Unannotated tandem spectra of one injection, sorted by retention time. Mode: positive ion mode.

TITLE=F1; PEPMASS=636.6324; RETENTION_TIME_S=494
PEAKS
59.0627 <38>
264.2685 <372>
282.2838 <41>
337.2702 <65>
339.2851 <65>
600.5999 <74>
600.6367 <22>
601.5188 <94>
618.6124 <1000>
619.5251 <33>
636.6288 <489>

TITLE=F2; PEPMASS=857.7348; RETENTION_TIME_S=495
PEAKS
252.2675 <34>
264.2675 <63>
384.3814 <25>
618.6122 <90>
619.6205 <62>
630.6108 <104>
632.6310 <69>
642.6119 <24>
648.6250 <93>
659.6395 <34>
660.6010 <96>
677.6530 <38>
781.6697 <120>
799.6757 <32>
810.6666 <57>
822.6762 <50>
839.7006 <191>
857.7294 <1000>

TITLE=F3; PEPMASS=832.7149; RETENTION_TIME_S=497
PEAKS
184.0729 <27>
264.2671 <38>
265.2720 <64>
266.2758 <38>
631.6190 <30>
632.6249 <113>
633.6242 <84>
634.6282 <181>
649.6335 <32>
650.6328 <116>
651.6382 <98>
652.6382 <188>
689.6425 <404>
774.6071 <30>
812.6859 <49>
813.6898 <27>
814.6923 <1000>
815.6558 <35>

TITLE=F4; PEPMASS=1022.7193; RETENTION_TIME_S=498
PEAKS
116.9680 <21>
184.0736 <16>
195.0354 <375>
630.6215 <43>
648.6287 <57>
810.6784 <182>
827.6926 <11>
828.6255 <14>
828.6949 <124>
1019.4230 <8>
1022.7169 <1000>

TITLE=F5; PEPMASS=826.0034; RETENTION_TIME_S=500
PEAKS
262.2528 <118>
263.2561 <71>
264.2682 <22>
626.6180 <20>
627.6238 <115>
629.6398 <21>
644.6315 <52>
645.6342 <416>
663.6456 <46>
766.6044 <20>
807.6846 <1000>

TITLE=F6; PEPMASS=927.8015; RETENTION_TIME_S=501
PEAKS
184.0737 <76>
630.6191 <32>
648.6246 <54>
810.6772 <167>
828.6913 <28>
867.6376 <23>
868.6771 <63>
869.6781 <1000>

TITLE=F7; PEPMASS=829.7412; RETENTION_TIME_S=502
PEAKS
184.0734 <84>
252.2682 <23>
264.2687 <184>
265.2719 <54>
282.2784 <25>
614.6214 <123>
619.6182 <55>
630.6132 <57>
631.6198 <280>
632.6326 <411>
633.6371 <35>
648.6257 <57>
649.6304 <321>
650.6436 <80>
667.6413 <34>
794.6839 <1000>
811.6826 <823>
812.6942 <460>

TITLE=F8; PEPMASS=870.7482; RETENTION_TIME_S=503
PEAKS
59.0632 <73>
184.0734 <64>
185.0760 <15>
264.2684 <74>
614.6210 <71>
632.6317 <271>
650.6416 <43>
794.6835 <595>
812.6946 <170>
867.9472 <30>
870.7387 <1000>

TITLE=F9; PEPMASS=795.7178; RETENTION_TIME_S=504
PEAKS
252.2687 <115>
253.2723 <68>
264.2696 <1000>
265.2734 <711>
282.2800 <126>
283.2828 <76>
368.3887 <44>
369.3912 <53>
603.6249 <128>
614.6206 <150>
615.6247 <902>
616.6388 <45>
617.6393 <292>
632.6316 <86>
633.6349 <498>
793.1293 <118>

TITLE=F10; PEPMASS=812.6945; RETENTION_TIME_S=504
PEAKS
252.2684 <67>
264.2679 <230>
282.2791 <86>
368.3881 <58>
602.6196 <121>
614.6170 <405>
616.6343 <131>
632.6267 <772>
634.2777 <27>
650.6387 <166>
792.1362 <48>
794.6772 <1000>
795.8696 <60>
796.2861 <55>
796.5285 <96>
796.7473 <78>
796.9597 <68>
812.6885 <171>

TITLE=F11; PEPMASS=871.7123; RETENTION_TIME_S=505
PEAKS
59.0637 <132>
184.0744 <37>
264.2693 <86>
265.2719 <45>
614.6216 <21>
615.6235 <107>
632.6312 <91>
633.6345 <385>
651.6471 <54>
656.6305 <21>
674.6413 <31>
794.6816 <84>
795.6870 <1000>
812.6930 <26>
813.6958 <297>
836.6923 <86>
854.7031 <56>
868.9477 <41>

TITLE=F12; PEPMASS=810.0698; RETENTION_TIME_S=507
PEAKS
184.0728 <191>
264.2639 <290>
390.2737 <196>
392.2885 <440>
419.3499 <1000>
421.3608 <393>
423.3810 <134>
467.3877 <140>
493.3977 <182>
626.5784 <346>
629.5978 <103>
630.6153 <278>
662.5995 <262>
662.6254 <543>
669.6180 <595>
760.5790 <170>
774.6475 <124>
792.6655 <816>

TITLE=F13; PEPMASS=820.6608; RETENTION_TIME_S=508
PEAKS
184.0721 <104>
185.0781 <64>
185.1176 <34>
186.0777 <53>
264.2671 <103>
292.3002 <25>
489.3549 <41>
519.7137 <25>
521.3794 <1000>
523.3963 <759>
601.5150 <639>
603.5356 <27>
640.6330 <81>
762.5903 <79>
771.6083 <207>
785.6630 <49>
803.6394 <49>
818.0397 <37>

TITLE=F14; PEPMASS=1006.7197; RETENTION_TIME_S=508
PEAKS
116.9672 <19>
195.0347 <263>
264.2683 <28>
614.6221 <29>
632.6303 <144>
650.6371 <24>
676.6439 <11>
794.6863 <374>
812.6967 <176>
856.6799 <10>
1006.7194 <1000>

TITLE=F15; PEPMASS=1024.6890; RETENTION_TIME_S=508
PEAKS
184.0732 <71>
725.5956 <52>
726.0933 <106>
726.5980 <39>
830.6578 <1000>
1024.6838 <258>

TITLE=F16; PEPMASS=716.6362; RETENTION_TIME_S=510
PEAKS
267.2672 <41>
341.3051 <316>
397.3283 <21>
415.3389 <300>
607.5626 <182>
681.5988 <1000>
699.6031 <121>
716.6338 <450>

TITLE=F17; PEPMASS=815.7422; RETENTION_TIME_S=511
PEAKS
86.0981 <39>
125.0001 <101>
184.0729 <1000>
184.8510 <58>
184.8652 <30>
184.9621 <69>
185.0688 <79>
185.1683 <54>
264.2677 <25>
284.2938 <27>
614.6175 <24>
617.6346 <30>
634.6440 <101>
635.6473 <405>
652.6548 <134>
653.6579 <705>
797.6857 <408>
813.0812 <152>

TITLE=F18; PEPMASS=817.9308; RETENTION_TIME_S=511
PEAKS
125.0000 <48>
184.0732 <1000>
185.0761 <436>
186.0777 <168>
635.6492 <33>
636.6500 <33>
637.6536 <75>
653.6612 <33>
654.6625 <45>
655.6660 <107>
799.6915 <110>
815.0766 <63>

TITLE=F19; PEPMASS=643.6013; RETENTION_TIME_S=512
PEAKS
339.2891 <48>
340.2914 <177>
341.2955 <228>
342.3033 <262>
343.3108 <185>
344.3133 <90>
606.5534 <68>
607.5507 <43>
608.5562 <1000>
626.5637 <84>
643.5926 <368>

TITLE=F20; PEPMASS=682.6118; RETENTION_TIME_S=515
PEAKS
59.0620 <25>
263.2400 <26>
264.2401 <38>
381.2971 <64>
382.3010 <101>
383.3122 <233>
384.3159 <315>
385.3207 <245>
407.3166 <181>
408.3184 <513>
409.3201 <442>
410.3299 <91>
411.3364 <82>
575.5036 <60>
576.5049 <205>
577.5068 <1000>
605.5381 <41>
664.6530 <28>

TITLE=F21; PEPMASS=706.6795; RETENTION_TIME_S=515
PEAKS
59.0626 <35>
184.0726 <74>
245.2268 <24>
263.2348 <79>
265.2529 <30>
407.3147 <887>
409.3302 <1000>
435.3448 <427>
573.4838 <465>
587.5012 <23>
601.5166 <900>
689.5641 <200>

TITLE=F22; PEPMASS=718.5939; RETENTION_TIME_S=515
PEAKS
184.0718 <31>
261.2232 <21>
282.2786 <229>
283.2766 <16>
339.2904 <232>
419.3166 <55>
421.3331 <219>
423.3471 <44>
547.4658 <16>
577.5210 <169>
599.4999 <196>
603.5372 <83>
683.5944 <17>
683.6224 <16>
700.5277 <43>
701.5701 <65>
701.5991 <16>
718.5903 <1000>

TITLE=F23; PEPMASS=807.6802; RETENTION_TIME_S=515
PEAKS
59.0629 <49>
184.0721 <152>
185.0779 <47>
308.2986 <58>
339.2838 <45>
508.4126 <43>
536.4314 <47>
575.4917 <39>
576.5079 <79>
664.6323 <70>
666.5815 <39>
666.6316 <104>
683.6003 <111>
748.5615 <30>
749.6536 <30>
790.5477 <38>
805.1392 <31>
807.6771 <1000>

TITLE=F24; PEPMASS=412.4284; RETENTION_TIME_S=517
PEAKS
72.0813 <12>
112.1124 <7>
232.9779 <7>
323.3146 <9>
324.3253 <337>
338.3411 <36>
341.3496 <30>
395.3983 <190>
412.4247 <1000>

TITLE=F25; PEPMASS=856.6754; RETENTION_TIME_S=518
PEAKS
184.0735 <164>
292.2992 <32>
646.6442 <13>
658.6443 <88>
660.6608 <8>
676.6552 <117>
694.6656 <51>
715.6451 <44>
838.7072 <241>
844.6733 <20>
845.6731 <34>
846.6799 <16>
853.9308 <10>
856.6729 <1000>

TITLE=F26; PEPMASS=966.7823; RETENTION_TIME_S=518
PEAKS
184.0751 <59>
280.2626 <99>
282.2783 <848>
305.2806 <50>
308.2929 <377>
504.3413 <28>
561.5167 <182>
569.5241 <26>
587.5370 <332>
589.5566 <57>
698.4914 <66>
700.5204 <150>
726.5464 <31>
772.6164 <103>
844.6734 <356>
906.5436 <28>
907.6147 <36>
966.7786 <1000>

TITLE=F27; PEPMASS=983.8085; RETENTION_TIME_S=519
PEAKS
280.2627 <74>
282.2787 <492>
308.2945 <255>
561.5208 <164>
587.5367 <329>
589.5516 <50>
698.5026 <29>
700.5207 <104>
726.5410 <37>
789.6157 <126>
966.7831 <1000>
983.8101 <114>

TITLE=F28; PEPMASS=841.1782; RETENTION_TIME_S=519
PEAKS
184.0730 <567>
264.2686 <63>
628.6299 <62>
646.6510 <75>
654.6150 <105>
660.6589 <189>
661.6637 <39>
678.6710 <198>
679.6736 <64>
683.5969 <45>
778.5970 <213>
781.6199 <58>
807.5785 <75>
808.7013 <38>
815.6885 <686>
819.6500 <49>
837.6752 <1000>
841.1736 <310>

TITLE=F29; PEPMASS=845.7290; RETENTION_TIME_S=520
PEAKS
86.0979 <34>
125.0000 <82>
184.0728 <1000>
184.8504 <22>
184.9626 <57>
185.0754 <364>
580.4300 <29>
581.4318 <49>
662.6122 <24>
665.6598 <21>
683.6703 <33>
810.6842 <28>
842.9650 <238>

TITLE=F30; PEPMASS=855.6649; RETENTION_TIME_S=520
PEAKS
184.0731 <186>
661.6091 <24>
683.5904 <76>
713.6401 <43>
714.6425 <618>
807.5826 <134>
839.6960 <25>
844.6736 <1000>
845.6790 <87>
855.6664 <950>

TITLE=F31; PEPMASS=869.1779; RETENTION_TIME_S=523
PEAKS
146.9832 <46>
184.0735 <645>
683.5920 <65>
684.5909 <120>
685.5999 <129>
687.6207 <37>
709.5984 <78>
710.6038 <59>
807.5832 <91>
808.5872 <118>
809.5922 <200>
833.6038 <122>
834.6061 <80>
844.6710 <815>
845.6785 <672>
866.6557 <1000>
867.6559 <930>
869.1764 <372>

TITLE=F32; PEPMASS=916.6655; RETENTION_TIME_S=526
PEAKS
184.0740 <9>
676.6230 <6>
711.6254 <9>
733.6062 <104>
817.6539 <10>
844.6755 <7>
856.6025 <6>
857.5991 <118>
858.6810 <28>
870.6835 <16>
916.6729 <1000>

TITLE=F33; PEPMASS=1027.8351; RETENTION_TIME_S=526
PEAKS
184.0727 <22>
308.2946 <344>
310.3122 <78>
575.5038 <21>
603.5320 <213>
603.5744 <27>
605.5464 <965>
631.5573 <49>
733.5892 <26>
833.6869 <47>
844.6985 <32>
845.6757 <161>
857.5929 <22>
870.6884 <37>
870.7163 <24>
967.6061 <23>
1010.8129 <1000>
1027.8329 <271>

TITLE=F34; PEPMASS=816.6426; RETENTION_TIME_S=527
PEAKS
184.0736 <347>
185.0766 <72>
675.6240 <1000>
798.6883 <25>
814.0677 <22>

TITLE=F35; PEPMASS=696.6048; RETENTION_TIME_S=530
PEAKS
263.2378 <14>
369.3511 <57>
395.3091 <26>
396.3164 <49>
397.3262 <97>
398.3338 <126>
399.3353 <103>
421.3249 <42>
422.3327 <140>
423.3398 <159>
424.3468 <17>
575.4895 <18>
576.5081 <110>
577.5057 <363>
591.5212 <38>
660.6534 <24>
678.6757 <233>
696.6027 <1000>

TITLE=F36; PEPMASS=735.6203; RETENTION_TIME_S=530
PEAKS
59.0628 <495>
184.0735 <968>
185.0757 <152>
282.2782 <983>
339.2896 <979>
538.5103 <34>
618.6197 <47>
636.6208 <38>
700.5124 <64>
718.5328 <1000>

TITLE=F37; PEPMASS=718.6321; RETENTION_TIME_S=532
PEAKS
184.0717 <51>
282.2772 <326>
325.2852 <30>
339.2873 <261>
341.3040 <549>
343.2993 <178>
369.3380 <17>
399.3222 <26>
417.3345 <471>
435.3480 <16>
577.5149 <138>
603.5292 <81>
609.5471 <19>
683.5909 <460>
700.5116 <21>
701.6018 <802>
718.6309 <1000>

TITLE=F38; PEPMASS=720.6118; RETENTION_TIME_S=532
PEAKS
263.2373 <35>
265.2524 <18>
421.3298 <636>
423.3455 <562>
601.5166 <766>
605.5502 <23>
703.5851 <106>
720.6088 <1000>

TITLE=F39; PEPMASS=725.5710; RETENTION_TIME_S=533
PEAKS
59.0635 <13>
83.0872 <22>
100.1128 <330>
101.1158 <48>
323.2239 <15>
324.2274 <16>
325.2272 <15>
421.3316 <10>
423.3358 <13>
423.3484 <12>
443.3093 <17>
601.5132 <11>
627.5209 <7>
664.5019 <20>
665.4982 <13>
665.5269 <45>
725.5616 <1000>

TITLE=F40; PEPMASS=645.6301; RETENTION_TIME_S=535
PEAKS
341.3046 <38>
342.3079 <101>
343.3109 <119>
344.3135 <59>
608.5659 <83>
609.5696 <66>
610.5714 <1000>
628.5820 <27>

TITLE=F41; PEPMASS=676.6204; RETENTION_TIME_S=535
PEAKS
217.1920 <36>
231.2089 <20>
264.2674 <52>
292.2956 <77>
297.2583 <62>
315.2693 <192>
389.3046 <374>
391.3187 <95>
421.3263 <20>
575.5081 <24>
640.6229 <22>
641.5839 <354>
658.6415 <217>
658.6666 <65>
659.5919 <1000>
676.6211 <277>

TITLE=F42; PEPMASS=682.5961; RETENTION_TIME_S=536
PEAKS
239.2364 <24>
265.2523 <42>
381.2979 <28>
383.3145 <703>
409.3294 <1000>
577.5156 <981>
665.5717 <21>
682.5926 <585>

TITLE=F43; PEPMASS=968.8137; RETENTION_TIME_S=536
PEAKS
184.0731 <168>
185.0774 <50>
282.2778 <623>
310.3106 <81>
327.0757 <188>
344.0987 <65>
589.5464 <342>
590.4592 <95>
607.5609 <116>
642.6213 <57>
700.5258 <109>
774.5939 <124>
774.6230 <177>
858.6897 <53>
871.6942 <415>
908.6163 <83>
910.7094 <58>
968.7996 <1000>

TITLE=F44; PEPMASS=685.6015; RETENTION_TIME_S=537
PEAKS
59.0628 <743>
60.0653 <69>
341.3006 <104>
383.3231 <52>
384.3210 <365>
385.3202 <387>
386.3186 <132>
409.3343 <118>
410.3361 <464>
411.3365 <504>
412.3409 <381>
552.5023 <59>
578.5174 <279>
579.5294 <278>
580.5286 <1000>
607.5601 <484>
608.5672 <423>
608.5937 <45>

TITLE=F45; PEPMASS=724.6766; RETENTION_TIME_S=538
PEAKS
59.0630 <22>
83.0874 <24>
100.1130 <416>
323.2254 <58>
324.2273 <47>
380.2525 <11>
664.5210 <128>
722.3350 <13>
724.6766 <1000>

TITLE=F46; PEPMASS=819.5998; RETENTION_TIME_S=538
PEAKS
116.9685 <48>
184.0734 <194>
185.0762 <41>
195.0363 <1000>
761.5932 <53>

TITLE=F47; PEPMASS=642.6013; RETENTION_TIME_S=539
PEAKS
267.2679 <77>
285.2787 <25>
341.3029 <524>
605.6207 <64>
607.5598 <1000>
608.5986 <98>
608.6248 <46>
608.8217 <24>
608.9680 <83>
609.0094 <45>
609.1762 <139>
609.3681 <145>
609.5530 <105>
609.7385 <27>
609.7596 <48>
625.5741 <67>
642.6000 <78>

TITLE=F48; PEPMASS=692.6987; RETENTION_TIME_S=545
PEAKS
59.0634 <153>
239.2428 <13>
266.2835 <50>
368.3889 <27>
577.5155 <570>
692.6984 <1000>

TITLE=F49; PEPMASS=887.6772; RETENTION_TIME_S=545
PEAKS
184.0721 <108>
339.2881 <369>
340.2919 <185>
425.3958 <286>
426.4006 <308>
574.4883 <44>
590.4789 <65>
616.5008 <47>
689.6390 <187>
690.6443 <1000>
707.6496 <45>
708.6545 <216>
870.7212 <84>
872.7131 <93>
873.7111 <38>
880.6738 <124>
884.7022 <73>
885.7032 <76>

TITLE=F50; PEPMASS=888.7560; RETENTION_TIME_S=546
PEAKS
339.2871 <47>
426.4020 <49>
571.4675 <85>
573.4847 <105>
575.5026 <100>
589.4824 <159>
591.4953 <107>
597.4866 <64>
599.5039 <101>
601.5150 <221>
689.6379 <59>
691.6489 <156>
703.6561 <117>
709.6596 <50>
830.6795 <71>
853.7217 <801>
871.7290 <50>
888.7542 <1000>

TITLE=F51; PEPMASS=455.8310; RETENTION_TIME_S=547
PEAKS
86.0976 <28>
163.0172 <25>
321.2098 <1000>
339.2213 <65>
407.3191 <158>
425.3278 <25>
455.8307 <212>

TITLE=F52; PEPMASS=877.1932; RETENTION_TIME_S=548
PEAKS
184.0729 <1000>
185.0760 <304>
186.0776 <260>
187.0787 <59>
690.6367 <67>
691.6450 <229>
712.6227 <58>
821.6021 <113>
822.6053 <81>
835.6114 <111>
836.6127 <59>
846.6904 <68>
858.6888 <718>
859.6936 <707>
860.7148 <63>
872.7051 <709>
873.7104 <785>
877.1965 <424>

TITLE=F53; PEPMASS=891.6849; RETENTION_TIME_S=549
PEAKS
504.3442 <90>
573.4847 <20>
574.4886 <39>
575.5023 <42>
576.5045 <88>
590.4518 <76>
600.5072 <23>
601.5188 <19>
602.5166 <42>
618.5176 <21>
689.6389 <38>
707.4962 <33>
824.5437 <16>
851.5854 <18>
856.7424 <180>
872.7072 <52>
874.7540 <75>
891.6830 <1000>

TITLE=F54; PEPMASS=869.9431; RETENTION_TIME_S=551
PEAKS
146.9819 <26>
184.0733 <550>
185.0768 <24>
683.5897 <52>
686.6131 <64>
689.6959 <48>
711.6198 <53>
807.5826 <69>
810.6012 <102>
835.6125 <84>
844.6767 <552>
845.6786 <175>
847.6900 <46>
848.6941 <49>
851.7498 <103>
865.7213 <24>
866.6532 <1000>
867.6617 <259>

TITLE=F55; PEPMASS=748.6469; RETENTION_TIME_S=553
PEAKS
184.0735 <36>
311.2580 <19>
313.2728 <19>
337.2730 <20>
339.2883 <26>
421.3292 <62>
423.3467 <71>
449.3633 <96>
451.3775 <119>
477.3927 <40>
573.4886 <31>
575.5005 <142>
601.5173 <54>
607.5540 <30>
629.5469 <156>
633.5784 <35>
731.6165 <38>
748.6382 <1000>

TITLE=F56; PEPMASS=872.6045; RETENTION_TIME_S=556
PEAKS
86.0978 <40>
124.9998 <97>
184.0726 <1000>
184.8511 <50>
184.8655 <30>
184.9625 <67>
185.0687 <72>
185.1687 <56>
504.3399 <41>
590.4504 <32>
608.4616 <116>
689.6387 <41>
869.9059 <392>
870.7933 <30>

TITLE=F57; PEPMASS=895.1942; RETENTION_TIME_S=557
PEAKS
146.9816 <112>
184.0732 <53>
467.2505 <32>
689.6383 <266>
690.6448 <81>
711.6217 <792>
712.6270 <296>
835.6155 <1000>
836.6189 <479>
859.7625 <42>
872.7034 <68>
873.7090 <43>
891.8177 <38>
895.1904 <221>

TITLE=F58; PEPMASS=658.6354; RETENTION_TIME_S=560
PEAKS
360.3512 <140>
640.6266 <1000>
658.6449 <358>

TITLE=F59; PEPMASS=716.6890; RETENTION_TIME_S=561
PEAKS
59.0630 <307>
325.2698 <18>
339.2926 <40>
378.2771 <37>
417.3342 <7>
575.4919 <19>
575.5220 <23>
601.5219 <10>
606.5309 <6>
606.5760 <6>
609.2527 <9>
627.2840 <9>
681.5754 <7>
714.4103 <10>
716.6889 <1000>

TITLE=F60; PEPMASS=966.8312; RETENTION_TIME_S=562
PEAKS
264.2680 <96>
401.2920 <24>
530.5289 <56>
548.5392 <203>
566.5454 <25>
931.7786 <24>
948.8179 <1000>
966.8250 <517>

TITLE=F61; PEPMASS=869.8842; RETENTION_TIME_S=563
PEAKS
184.0739 <583>
551.4947 <120>
576.5029 <98>
577.5071 <130>
578.5191 <184>
579.5306 <78>
684.6059 <71>
686.6034 <92>
711.6259 <75>
807.5878 <96>
810.6005 <199>
834.7470 <101>
835.6124 <70>
844.6735 <703>
845.6729 <306>
852.7612 <105>
866.6564 <1000>
867.6575 <294>

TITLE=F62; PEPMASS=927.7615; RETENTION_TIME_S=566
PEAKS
59.0626 <20>
184.0741 <44>
195.0341 <94>
359.3245 <40>
569.3336 <26>
599.4985 <23>
601.5228 <20>
717.6754 <260>
733.5397 <18>
858.6652 <27>
858.6956 <35>
858.7206 <24>
867.6628 <89>
869.6754 <32>
869.7075 <40>
873.7226 <28>
900.1917 <32>
927.7646 <1000>

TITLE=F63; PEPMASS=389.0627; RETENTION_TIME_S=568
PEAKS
116.9687 <281>
134.9786 <35>
195.0363 <1000>
371.0539 <177>
389.0630 <55>

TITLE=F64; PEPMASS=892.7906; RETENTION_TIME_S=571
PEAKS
339.2881 <29>
573.4858 <86>
575.5016 <1000>
577.5170 <623>
591.4887 <36>
592.4977 <43>
593.5065 <82>
601.5161 <726>
603.5322 <723>
605.5443 <36>
618.5201 <37>
619.5220 <82>
833.5921 <34>
839.7485 <80>
857.7560 <937>
875.7626 <276>
886.7230 <29>
892.7874 <962>

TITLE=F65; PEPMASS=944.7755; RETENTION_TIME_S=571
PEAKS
184.0735 <69>
491.3712 <23>
569.3311 <30>
599.5015 <40>
601.5175 <32>
627.5259 <29>
629.5499 <25>
799.6645 <24>
886.7219 <1000>
909.7823 <129>
944.7633 <660>

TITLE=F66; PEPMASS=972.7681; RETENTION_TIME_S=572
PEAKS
100.1128 <19>
184.0738 <45>
383.2410 <20>
437.3695 <20>
467.3749 <75>
483.3702 <20>
814.6557 <19>
847.5436 <18>
872.7062 <57>
872.7386 <20>
873.7097 <577>
912.5881 <47>
912.6109 <19>
912.6590 <40>
913.6555 <27>
928.6514 <62>
928.6915 <41>
972.7580 <1000>

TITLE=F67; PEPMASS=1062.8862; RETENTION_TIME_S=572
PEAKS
264.2688 <20>
427.3048 <60>
600.5695 <67>
602.5844 <30>
618.5803 <137>
620.5964 <75>
626.5857 <38>
636.5923 <36>
638.6076 <29>
644.5975 <33>
1044.8765 <1000>
1058.8470 <21>
1062.8812 <641>

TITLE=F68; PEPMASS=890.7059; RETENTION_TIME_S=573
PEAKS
184.0728 <63>
571.4664 <28>
575.5015 <423>
576.5043 <31>
577.5170 <448>
589.4786 <35>
591.4960 <1000>
593.5097 <254>
595.4711 <42>
601.5170 <36>
603.5309 <291>
616.5002 <28>
617.5117 <981>
619.5261 <242>
855.7352 <50>
872.7034 <198>
873.7464 <413>
886.7216 <191>

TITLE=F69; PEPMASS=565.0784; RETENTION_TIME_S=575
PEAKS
116.9678 <27>
195.0356 <239>
268.9503 <35>
310.9948 <40>
329.0075 <129>
353.0448 <33>
371.0548 <1000>
565.0834 <68>

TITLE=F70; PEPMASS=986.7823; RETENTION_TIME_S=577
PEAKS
195.0355 <71>
239.2356 <97>
267.2701 <73>
285.2417 <193>
313.2750 <841>
383.2748 <132>
401.2892 <470>
411.3106 <84>
429.3180 <304>
523.4680 <498>
551.5009 <1000>
569.5059 <89>
713.5405 <72>
887.7216 <580>
926.6189 <104>
942.6812 <135>
951.7718 <79>
983.6000 <86>

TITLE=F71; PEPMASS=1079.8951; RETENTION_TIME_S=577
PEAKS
600.5695 <53>
602.5826 <57>
618.5771 <42>
620.5972 <37>
1003.8679 <38>
1044.8748 <1000>
1062.8842 <462>

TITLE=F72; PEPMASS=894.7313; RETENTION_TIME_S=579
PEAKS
146.9811 <49>
184.0733 <37>
465.3543 <40>
467.3716 <43>
549.4838 <109>
575.4985 <118>
577.5157 <1000>
579.5342 <40>
603.5315 <533>
605.5454 <56>
621.5414 <39>
689.6370 <126>
711.6227 <453>
749.6544 <44>
835.6133 <746>
859.7705 <252>
877.7814 <177>
891.8088 <49>

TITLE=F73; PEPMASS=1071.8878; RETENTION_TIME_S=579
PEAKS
195.0366 <53>
264.2662 <29>
265.2720 <12>
366.3705 <22>
367.3771 <39>
394.4012 <14>
395.4065 <18>
587.5934 <15>
604.6000 <20>
605.5977 <34>
626.5803 <14>
627.5818 <13>
629.5928 <14>
1011.6543 <12>
1053.8823 <456>
1054.9069 <103>
1054.9420 <15>
1071.8877 <1000>

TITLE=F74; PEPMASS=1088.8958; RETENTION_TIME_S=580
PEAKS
264.2676 <32>
622.6055 <29>
626.5827 <80>
628.6000 <48>
640.6211 <57>
644.5956 <66>
646.6064 <40>
790.6811 <20>
835.6231 <24>
894.6857 <371>
1053.8915 <75>
1070.8862 <961>
1071.8923 <66>
1088.8916 <1000>

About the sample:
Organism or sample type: Mus musculus
Study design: Male mice of three strains (BKS, BL6, BTBR) with wild-type or db/+ or ob/+ genotypes were fed a control diet or a 54% lard high-fat diet for about 32 weeks. Lipidomics of sciatic nerve was used to find lipid changes linked to diet-induced peripheral neuropathy.
Run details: strain: BL6 (C57BL/6J); genotype: db/+ heterozygote; method: QTOF positive mode; material: sciatic nerve; time: 36 weeks of age; treatment: high-fat diet (54% kcal lard)
Dataset: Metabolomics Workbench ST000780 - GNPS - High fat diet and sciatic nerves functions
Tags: Metabolomics Workbench, ST000780, MS analysis
